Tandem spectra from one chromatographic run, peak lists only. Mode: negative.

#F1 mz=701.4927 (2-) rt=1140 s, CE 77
mass | Relative intensity
----- | -----
152.9956 | 255
219.2532 | 195
253.2178 | 356
255.2337 | 861
281.2485 | 1000
282.2519 | 328
923.0082 | 240
1076.3507 | 255
1361.8522 | 273

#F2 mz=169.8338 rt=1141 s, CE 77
mass | Relative intensity
----- | -----
68.5011 | 67
126.5762 | 75
132.8681 | 411
134.8654 | 1000
169.8348 | 142

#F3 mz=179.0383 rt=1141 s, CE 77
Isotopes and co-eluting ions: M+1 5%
mass | Relative intensity
----- | -----
41.4005 | 597
41.4146 | 621
42.3655 | 634
44.3116 | 622
95.2056 | 1000
132.0066 | 697

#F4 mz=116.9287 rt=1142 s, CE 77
mass | Relative intensity
----- | -----
90.0097 | 28
99.9259 | 367
116.9287 | 1000

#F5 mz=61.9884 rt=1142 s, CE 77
mass | Relative intensity
----- | -----
45.9935 | 66
61.9884 | 1000

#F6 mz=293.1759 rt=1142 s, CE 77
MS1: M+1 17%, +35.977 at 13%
mass | Relative intensity
----- | -----
71.0142 | 59
96.9606 | 45
136.0895 | 21
192.1163 | 52
193.1603 | 29
218.0957 | 25
220.1471 | 523
221.1549 | 1000
236.1056 | 614
293.1791 | 47

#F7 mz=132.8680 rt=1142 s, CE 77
mass | Relative intensity
----- | -----
50.6139 | 63
62.6587 | 65
65.0144 | 78
69.3549 | 62
76.3929 | 67
91.1539 | 70
107.3181 | 71
132.8681 | 1000

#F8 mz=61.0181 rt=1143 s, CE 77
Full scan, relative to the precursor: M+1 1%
mass | Relative intensity
----- | -----
60.9933 | 17
61.0181 | 1000

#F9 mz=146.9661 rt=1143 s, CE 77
mass | Relative intensity
----- | -----
61.9885 | 1000
84.9952 | 34
94.1271 | 36
104.8775 | 33

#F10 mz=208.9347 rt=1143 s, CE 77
mass | Relative intensity
----- | -----
59.1763 | 1000
63.7073 | 941
65.9429 | 824
69.4159 | 836
169.1908 | 866

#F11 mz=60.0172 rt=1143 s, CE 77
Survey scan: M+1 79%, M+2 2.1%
mass | Relative intensity
----- | -----
59.9855 | 10
60.0173 | 1000

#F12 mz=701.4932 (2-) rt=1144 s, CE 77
mass | Relative intensity
----- | -----
253.2175 | 242
255.2324 | 936
281.2489 | 1000
282.2515 | 298
326.9019 | 195
1111.0802 | 180
1197.7827 | 179

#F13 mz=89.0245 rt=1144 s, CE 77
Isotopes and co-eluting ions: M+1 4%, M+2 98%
mass | Relative intensity
----- | -----
43.0190 | 418
43.9612 | 295
53.0344 | 253
89.0246 | 1000

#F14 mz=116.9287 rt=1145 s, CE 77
mass | Relative intensity
----- | -----
52.9030 | 12
76.9870 | 12
99.9259 | 351
116.9287 | 1000

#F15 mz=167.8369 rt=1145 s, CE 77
mass | Relative intensity
----- | -----
43.2182 | 61
84.3784 | 90
84.4076 | 63
91.6802 | 59
132.8681 | 1000
167.8374 | 132

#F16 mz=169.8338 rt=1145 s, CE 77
mass | Relative intensity
----- | -----
47.0037 | 48
132.8685 | 195
134.8658 | 1000
169.8343 | 64

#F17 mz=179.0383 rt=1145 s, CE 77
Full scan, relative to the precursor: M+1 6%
mass | Relative intensity
----- | -----
41.6433 | 863
51.2105 | 764
57.9505 | 751
59.8304 | 853
137.5523 | 797
144.4087 | 1000

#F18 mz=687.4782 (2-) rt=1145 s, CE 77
mass | Relative intensity
----- | -----
253.2171 | 1000
255.2336 | 854
281.2495 | 858
319.8252 | 240

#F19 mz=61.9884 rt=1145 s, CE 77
mass | Relative intensity
----- | -----
45.9935 | 68
61.9885 | 1000

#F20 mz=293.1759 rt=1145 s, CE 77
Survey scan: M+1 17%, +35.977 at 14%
mass | Relative intensity
----- | -----
71.0141 | 79
96.9605 | 44
177.0923 | 21
192.1153 | 79
193.1603 | 27
220.1470 | 513
221.1548 | 1000
236.1056 | 570
293.1790 | 33

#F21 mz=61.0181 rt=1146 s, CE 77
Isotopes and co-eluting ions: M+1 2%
mass | Relative intensity
----- | -----
60.9931 | 13
61.0181 | 1000

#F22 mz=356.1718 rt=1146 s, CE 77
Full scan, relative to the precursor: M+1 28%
mass | Relative intensity
----- | -----
53.1993 | 744
59.5082 | 724
63.7282 | 807
101.6252 | 725
309.7660 | 1000

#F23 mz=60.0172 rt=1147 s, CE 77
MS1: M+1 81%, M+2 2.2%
mass | Relative intensity
----- | -----
59.9855 | 7
60.0173 | 1000

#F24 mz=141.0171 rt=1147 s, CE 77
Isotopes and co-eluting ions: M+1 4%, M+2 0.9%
mass | Relative intensity
----- | -----
59.0139 | 1000
109.9126 | 26
127.9735 | 21
129.8266 | 21

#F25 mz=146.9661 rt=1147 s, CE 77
mass | Relative intensity
----- | -----
52.7946 | 33
59.1987 | 33
61.9884 | 1000
73.3320 | 34
76.0363 | 41

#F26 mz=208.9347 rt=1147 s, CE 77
mass | Relative intensity
----- | -----
111.2318 | 934
165.7634 | 961
177.4334 | 1000
187.8646 | 911

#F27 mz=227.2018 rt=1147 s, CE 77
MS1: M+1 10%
mass | Relative intensity
----- | -----
123.6760 | 126
227.2017 | 1000

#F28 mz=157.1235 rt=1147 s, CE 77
mass | Relative intensity
----- | -----
59.0140 | 932
157.1236 | 1000

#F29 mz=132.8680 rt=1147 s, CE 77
mass | Relative intensity
----- | -----
59.1639 | 67
59.4997 | 66
78.5698 | 66
91.4648 | 77
115.4493 | 64
125.7879 | 54
132.8680 | 1000

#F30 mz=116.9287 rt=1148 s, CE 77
mass | Relative intensity
----- | -----
40.9217 | 14
82.6919 | 15
99.9259 | 384
103.4027 | 12
116.9287 | 1000

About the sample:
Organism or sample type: Escherichia coli
MS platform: Thermo Orbitrap Exploris 240
Preparation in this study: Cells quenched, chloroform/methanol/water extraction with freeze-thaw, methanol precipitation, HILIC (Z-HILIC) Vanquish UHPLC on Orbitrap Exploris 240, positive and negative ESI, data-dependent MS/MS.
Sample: material: bacterial cell pellet; dose: 4x MIC; strain: clinical isolate; time: 0 h
Data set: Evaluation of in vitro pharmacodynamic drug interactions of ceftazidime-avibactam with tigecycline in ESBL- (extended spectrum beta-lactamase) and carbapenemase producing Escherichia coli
